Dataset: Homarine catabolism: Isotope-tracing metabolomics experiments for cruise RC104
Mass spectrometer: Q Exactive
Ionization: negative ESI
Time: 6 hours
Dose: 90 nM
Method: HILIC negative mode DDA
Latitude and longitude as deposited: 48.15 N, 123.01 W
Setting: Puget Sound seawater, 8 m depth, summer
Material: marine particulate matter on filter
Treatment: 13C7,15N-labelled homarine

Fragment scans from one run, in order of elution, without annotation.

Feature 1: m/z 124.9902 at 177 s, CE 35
mz = 124.9904 y = 441
mz = 96.9589 y = 999
mz = 79.9562 y = 23
mz = 65.9974 y = 12

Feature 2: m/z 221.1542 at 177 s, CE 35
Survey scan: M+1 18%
mz = 221.1545 y = 999
mz = 217.8977 y = 32
mz = 207.1388 y = 16
mz = 205.1724 y = 7
mz = 164.0842 y = 8
mz = 151.0757 y = 8
mz = 135.9751 y = 6
mz = 121.0285 y = 11
mz = 71.0490 y = 7
mz = 56.9946 y = 18

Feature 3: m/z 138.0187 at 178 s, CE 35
mz = 138.0188 y = 999
mz = 115.9195 y = 78
mz = 108.0207 y = 336
mz = 103.9189 y = 49
mz = 96.9589 y = 121
mz = 96.0556 y = 121
mz = 87.0845 y = 47
mz = 72.9173 y = 47
mz = 65.0509 y = 50
mz = 53.8938 y = 46

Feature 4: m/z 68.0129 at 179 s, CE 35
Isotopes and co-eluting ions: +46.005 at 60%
mz = 68.0130 y = 999
mz = 65.9973 y = 29
mz = 60.4130 y = 11
mz = 55.0527 y = 10
mz = 50.0025 y = 350

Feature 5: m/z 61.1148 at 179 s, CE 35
mz = 60.9919 y = 999

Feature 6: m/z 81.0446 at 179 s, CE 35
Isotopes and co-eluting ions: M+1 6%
mz = 81.0446 y = 999
mz = 65.0134 y = 174
mz = 64.0181 y = 53

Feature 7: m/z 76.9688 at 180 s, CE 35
mz = 76.9689 y = 999
mz = 59.9841 y = 65
mz = 59.9661 y = 34

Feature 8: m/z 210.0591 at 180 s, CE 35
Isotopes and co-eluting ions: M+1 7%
mz = 210.0592 y = 999
mz = 183.0672 y = 89
mz = 156.0559 y = 34
mz = 156.0118 y = 558
mz = 141.0007 y = 627
mz = 124.9905 y = 148
mz = 96.9590 y = 32
mz = 92.0494 y = 93
mz = 64.9691 y = 161
mz = 63.9613 y = 146

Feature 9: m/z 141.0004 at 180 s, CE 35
mz = 141.0007 y = 565
mz = 114.9362 y = 88
mz = 103.0154 y = 105
mz = 88.0596 y = 97
mz = 81.0462 y = 121
mz = 74.9927 y = 999
mz = 71.0011 y = 104
mz = 65.0807 y = 102
mz = 63.9613 y = 730
mz = 59.0127 y = 150

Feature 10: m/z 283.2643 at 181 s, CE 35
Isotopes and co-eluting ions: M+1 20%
mz = 283.2644 y = 999
mz = 218.3041 y = 10

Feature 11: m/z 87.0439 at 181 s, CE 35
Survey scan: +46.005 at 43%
mz = 87.0440 y = 999
mz = 74.1061 y = 39
mz = 73.9879 y = 38

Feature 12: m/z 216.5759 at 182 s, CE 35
mz = 188.0961 y = 530
mz = 183.1317 y = 488
mz = 148.1121 y = 599
mz = 144.0080 y = 999
mz = 68.9640 y = 720
mz = 65.9570 y = 572
